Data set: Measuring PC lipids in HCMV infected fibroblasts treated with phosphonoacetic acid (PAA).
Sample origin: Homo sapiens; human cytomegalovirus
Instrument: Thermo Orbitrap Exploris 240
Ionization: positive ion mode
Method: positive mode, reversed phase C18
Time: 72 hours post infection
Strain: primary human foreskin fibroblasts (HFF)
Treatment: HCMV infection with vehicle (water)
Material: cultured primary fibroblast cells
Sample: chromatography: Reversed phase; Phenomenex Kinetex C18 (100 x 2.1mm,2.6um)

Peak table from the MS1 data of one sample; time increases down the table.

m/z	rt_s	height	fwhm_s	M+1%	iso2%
575.175	868	8.1e4	14	-	-
695.721	868	6.8e4	14	-	-
496.420	868	6.3e4	13	-	-
384.347	868	6.3e4	18	-	-
884.821	869	2.4e5	5	88	-
1178.006	869	1.7e5	5	-	-
803.704	869	1.4e5	5	-	-
804.708	869	1.3e5	6	-	-
394.346	869	1.1e5	16	-	-
610.624	869	8.5e4	15	-	-
864.853	870	7.5e5	5	63	-
813.746	870	6.9e5	5	58	-
878.868	870	6.5e5	6	59	25
1018.974	870	3.8e5	7	61	27
1573.531	870	2.4e5	4	115	-
1103.067	870	1.4e5	7	-	-
1389.381	870	1.1e5	5	-	-
298.211	870	8.1e4	12	-	-
497.382	870	6.7e4	22	-	-
835.806	871	2.6e5	10	60	-
1104.070	871	1.6e5	7	-	-
1089.051	871	1.5e5	6	59	-
800.594	871	7.5e4	24	-	-
386.378	871	7.3e4	6	-	-
1061.020	872	1.1e5	7	-	-
240.232	872	8.9e4	55	-	-
1115.066	872	8.5e4	6	-	-
558.451	872	8.0e4	13	-	-
1075.037	872	7.5e4	5	-	-
468.389	872	7.4e4	16	-	-
640.663	872	6.5e4	9	-	-
1044.989	873	2.3e5	6	74	39
596.609	873	9.3e4	59	-	-
584.473	873	8.2e4	5	-	-
507.424	873	7.3e4	10	-	-
485.467	873	6.0e4	7	-	-
1129.083	874	1.2e5	6	79	-
821.189	874	8.3e4	7	-	-
834.806	875	3.2e5	6	-	-
876.853	875	1.3e5	5	65	-
